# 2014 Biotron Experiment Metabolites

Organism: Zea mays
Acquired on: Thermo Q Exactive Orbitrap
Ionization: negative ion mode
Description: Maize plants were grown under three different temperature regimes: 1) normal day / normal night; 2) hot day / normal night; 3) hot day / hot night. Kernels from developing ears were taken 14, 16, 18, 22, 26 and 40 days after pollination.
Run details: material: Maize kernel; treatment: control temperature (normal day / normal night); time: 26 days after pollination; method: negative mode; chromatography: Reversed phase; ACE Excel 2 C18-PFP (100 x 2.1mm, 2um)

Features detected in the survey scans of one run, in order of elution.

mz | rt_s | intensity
644.1137 | 498 | 5.7e4
113.0168 | 498 | 4.6e4
516.1607 | 499 | 2.2e5
555.0754 | 499 | 5.5e4
536.1372 | 499 | 3.6e4
353.0513 | 500 | 1.6e5
112.9723 | 500 | 6.1e4
573.0858 | 500 | 4.1e4
551.1031 | 500 | 1.8e5
186.1135 | 501 | 2.0e5
75.0080 | 502 | 1.2e5
528.1717 | 502 | 9.3e4
96.9597 | 504 | 2.2e5
166.9077 | 504 | 3.5e4
140.9861 | 505 | 4.4e4
75.0081 | 505 | 1.2e5
576.0930 | 505 | 3.6e4
300.9022 | 506 | 7.0e4
90.9937 | 506 | 4.4e4
247.1187 | 506 | 3.9e4
179.0348 | 507 | 1.5e5
701.1848 | 507 | 8.2e4
747.1875 | 507 | 5.6e4
128.9749 | 507 | 6.1e4
338.1240 | 507 | 3.6e4
503.1774 | 507 | 2.2e5
92.0065 | 507 | 2.0e5
289.0718 | 507 | 1.7e5
571.1644 | 507 | 5.5e4
384.1301 | 507 | 4.9e4
113.0173 | 507 | 4.5e4
549.1817 | 507 | 4.3e4
96.9597 | 508 | 2.0e5
146.9610 | 508 | 1.7e5
383.0611 | 508 | 1.4e5
484.1466 | 508 | 5.6e4
357.0586 | 508 | 3.7e4
174.9498 | 508 | 3.6e4
159.0660 | 508 | 4.7e4
96.9597 | 509 | 2.0e5
140.9861 | 509 | 4.2e4
530.1331 | 509 | 3.9e4
213.0742 | 511 | 5.6e4
89.0240 | 511 | 2.0e5
145.0869 | 511 | 1.9e5
719.1925 | 511 | 1.7e5
78.9585 | 511 | 3.5e4
75.0081 | 512 | 1.3e5
118.9926 | 512 | 4.6e4
96.9597 | 512 | 1.9e5
302.1143 | 512 | 6.3e4
185.0816 | 512 | 3.4e4
280.0202 | 513 | 2.8e5
348.0079 | 513 | 1.1e5
394.0124 | 513 | 5.8e4
415.9953 | 513 | 3.7e4
326.0254 | 513 | 2.4e5
194.9884 | 513 | 1.1e5
146.0611 | 513 | 1.0e5
320.0085 | 513 | 6.4e4
341.9909 | 513 | 5.1e4
409.9779 | 513 | 4.9e4
636.1360 | 513 | 4.1e4
439.0855 | 513 | 3.7e4
315.9961 | 513 | 3.8e4
274.0034 | 513 | 3.6e4
353.0513 | 514 | 1.5e5
371.0980 | 514 | 1.5e5
187.0975 | 514 | 4.1e4
642.0783 | 515 | 8.7e4
498.1604 | 515 | 3.9e4
659.0869 | 516 | 1.8e5
731.0453 | 516 | 3.6e4
637.1035 | 516 | 4.1e5
641.0764 | 516 | 3.0e5
612.1552 | 516 | 1.2e5
680.1411 | 516 | 3.5e4
531.1134 | 517 | 8.4e4
575.1044 | 517 | 7.3e4
663.0568 | 517 | 6.8e4
366.1192 | 518 | 1.8e5
130.9924 | 519 | 3.3e4
96.9597 | 520 | 2.2e5
195.0635 | 520 | 1.9e5
365.1445 | 520 | 5.6e4
471.2348 | 520 | 5.1e4
176.9520 | 520 | 4.5e4
121.0295 | 520 | 9.5e4
263.0506 | 520 | 8.8e4
336.1085 | 520 | 5.4e4
382.1136 | 521 | 3.6e5
450.1013 | 521 | 7.2e4
190.9913 | 522 | 7.0e4
854.2734 | 522 | 3.3e4
385.1138 | 522 | 2.5e5
453.1008 | 523 | 6.2e4
383.0612 | 524 | 1.5e5
384.1301 | 524 | 2.1e5
92.0065 | 524 | 1.9e5
452.1169 | 524 | 6.9e4
140.9861 | 524 | 4.5e4
146.9610 | 524 | 1.9e5
338.1238 | 524 | 1.5e5
118.9926 | 524 | 4.5e4
374.1012 | 524 | 3.8e4
153.0191 | 525 | 1.1e5
472.2553 | 526 | 9.2e4
446.9055 | 527 | 1.0e5
113.1102 | 528 | 3.4e4
232.9143 | 528 | 1.0e5
96.9597 | 528 | 2.2e5
361.2224 | 530 | 6.3e4
514.8924 | 530 | 5.0e4
378.9175 | 530 | 3.0e5
175.9593 | 530 | 1.8e5
357.0699 | 530 | 1.3e5
294.9531 | 530 | 3.5e4
261.1340 | 530 | 4.6e4
217.1076 | 530 | 4.1e4
639.1565 | 531 | 1.1e5
379.0520 | 531 | 4.7e4
140.9861 | 531 | 5.4e4
311.9341 | 531 | 4.0e4
512.1772 | 531 | 2.3e5
187.0975 | 531 | 3.5e4
171.0661 | 532 | 3.4e5
239.0536 | 532 | 6.3e4
703.1980 | 532 | 6.0e4
112.9724 | 533 | 7.4e4
278.1031 | 533 | 4.4e4
140.9861 | 533 | 5.1e4
472.2552 | 534 | 1.3e5
625.1296 | 534 | 5.8e4
212.9788 | 534 | 3.5e4
557.1405 | 534 | 3.5e5
723.1881 | 534 | 7.5e4
550.2176 | 536 | 1.5e5
482.2299 | 536 | 1.0e5
504.2112 | 536 | 7.0e4
113.0177 | 536 | 4.8e4
472.2006 | 536 | 3.8e4
146.9610 | 536 | 1.8e5
75.0080 | 536 | 1.2e5
157.0867 | 536 | 5.4e4
441.1309 | 537 | 3.8e4
701.1833 | 537 | 3.7e4
266.0668 | 537 | 1.3e5
281.1392 | 537 | 9.2e4
747.1872 | 537 | 5.8e4
256.0378 | 538 | 8.0e4
334.0540 | 538 | 6.7e4
175.0974 | 538 | 4.9e4
243.9467 | 538 | 8.0e4
673.3077 | 539 | 7.1e4
710.6890 | 539 | 3.4e4
200.1290 | 539 | 6.2e4
261.1340 | 540 | 1.1e5
140.9861 | 540 | 4.6e4
146.9610 | 540 | 1.7e5
466.2345 | 540 | 7.8e4
267.0306 | 541 | 8.6e4
499.1269 | 541 | 4.8e4
710.1884 | 541 | 3.9e4
303.0510 | 542 | 1.9e5
140.9861 | 542 | 5.2e4
100.0037 | 543 | 7.2e4
279.1236 | 543 | 5.9e4
488.1191 | 543 | 3.9e4
621.1101 | 543 | 8.8e4
643.0904 | 543 | 3.5e4
163.0398 | 544 | 8.7e4
92.0066 | 544 | 2.1e5
75.0080 | 545 | 1.2e5
548.1397 | 545 | 8.4e4
112.9723 | 545 | 7.5e4
691.2448 | 546 | 1.4e5
759.2322 | 546 | 4.0e4
167.0348 | 546 | 3.7e4
112.9543 | 547 | 5.0e4
297.1341 | 547 | 3.4e4
343.1396 | 547 | 3.1e5
75.0081 | 547 | 1.0e5
90.9937 | 547 | 4.3e4
179.0746 | 548 | 5.3e4
173.0816 | 548 | 7.0e4
361.2224 | 548 | 1.0e5
512.1770 | 548 | 3.3e4
75.0081 | 549 | 1.0e5
140.9861 | 549 | 5.4e4
113.1101 | 549 | 3.8e4
158.9785 | 549 | 2.0e5
149.0241 | 550 | 5.4e4
863.2730 | 550 | 3.3e4
736.2096 | 550 | 1.6e5
113.0178 | 551 | 4.6e4
501.1608 | 551 | 5.6e4
112.9724 | 552 | 7.5e4
90.9937 | 552 | 4.3e4
441.1746 | 552 | 3.4e4
373.1869 | 553 | 9.9e4
